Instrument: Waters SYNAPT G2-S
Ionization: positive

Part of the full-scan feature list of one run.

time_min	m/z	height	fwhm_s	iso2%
1.17	130.979	1.7e3	36	-
1.17	100.932	1.0e3	48	-
1.17	192.940	9.7e2	48	-
1.17	156.010	9.2e2	33	-
1.17	208.956	8.7e2	36	-
1.17	230.891	8.6e2	28	-
1.17	270.021	7.5e2	33	-
1.17	357.841	6.9e2	56	-
1.17	214.917	6.7e2	108	-
1.17	138.964	6.2e2	56	-
1.17	189.945	5.8e2	23	-
1.17	112.987	5.4e2	25	-
1.17	139.008	4.6e2	28	-
1.23	209.964	3.8e3	48	-
1.23	287.940	3.7e3	44	-
1.23	229.899	2.1e3	44	20
1.23	156.974	9.5e2	36	-
1.23	111.969	8.9e2	84	-
1.23	156.023	8.5e2	31	-
1.23	112.968	7.5e2	36	-
1.23	160.964	7.4e2	40	-
1.23	414.268	7.1e2	72	-
1.23	118.943	6.4e2	28	-
1.23	156.042	5.3e2	84	-
1.23	193.942	4.5e2	56	-
1.23	178.909	4.4e2	23	-
1.23	389.809	3.0e2	36	-
1.23	412.762	2.9e2	36	-
1.23	160.989	2.8e2	20	-
1.31	116.974	8.7e2	48	-
1.31	219.935	7.1e2	67	-
1.31	134.942	5.7e2	48	-
1.31	289.938	5.5e2	48	-
1.31	328.966	5.5e2	40	-
1.31	288.940	5.5e2	41	-
1.31	228.891	3.5e2	48	-
1.31	220.934	3.2e2	97	-
1.31	339.827	3.1e2	64	-
1.31	363.865	3.0e2	49	-
1.31	335.860	2.9e2	72	-
1.31	464.832	2.8e2	28	-
1.36	193.930	7.1e2	63	-
1.36	251.906	6.6e2	69	-
1.36	156.960	5.7e2	12	-
1.36	168.926	3.9e2	64	-
1.36	339.918	3.5e2	21	-
1.44	216.940	4.3e2	51	-
1.44	210.962	4.3e2	16	-
1.44	291.866	3.7e2	35	-
1.44	131.987	3.4e2	48	-
1.44	367.830	3.1e2	24	-
1.44	234.950	2.8e2	51	-
1.50	113.976	1.9e3	64	-
1.50	218.867	9.2e2	56	-
1.50	139.963	6.7e2	63	-
1.50	305.950	6.6e2	48	-
1.50	287.920	3.5e2	43	-
1.50	414.262	2.9e2	28	-
1.56	218.926	4.0e2	39	-
1.56	273.889	3.6e2	61	-
1.56	140.960	3.5e2	48	-
1.64	269.912	1.1e3	44	-
1.64	237.958	6.3e2	59	-
1.64	182.059	6.1e2	39	-
1.64	278.984	3.9e2	52	-
1.64	193.937	2.8e2	67	-
1.69	367.824	3.3e2	36	-
1.69	153.008	3.2e2	56	-
1.77	194.117	1.6e3	36	-
1.77	247.890	4.2e2	76	-
1.83	114.965	6.9e2	80	-
1.83	285.882	3.5e2	39	-
1.91	173.078	4.2e3	15	-
1.96	178.125	3.1e2	24	-
2.02	217.104	7.9e3	12	-
2.02	251.899	4.3e2	31	-
2.02	166.084	3.9e2	16	-
2.02	247.884	2.6e2	64	-
2.10	157.084	2.9e3	16	-
2.16	195.036	7.7e3	16	-
2.16	215.125	3.3e3	16	-
2.16	171.100	8.9e2	20	-
2.16	196.915	4.7e2	36	-
2.16	192.923	3.7e2	44	-
2.16	140.994	2.7e2	28	-
2.24	225.110	1.5e3	21	-
2.24	682.164	3.1e2	44	-
2.29	151.032	1.5e3	13	-
2.29	654.002	9.2e2	20	-
2.29	820.866	7.0e2	20	-
2.29	784.193	6.1e2	20	-
2.37	782.277	1.5e3	15	-
2.37	771.281	7.9e2	64	-
2.37	223.093	6.5e2	16	-
2.37	101.940	4.9e2	131	-
2.37	830.735	4.0e2	24	-
2.37	837.713	3.7e2	31	-
2.43	755.112	9.0e2	25	-
2.43	199.180	4.0e2	56	-
2.43	174.128	3.3e2	56	-
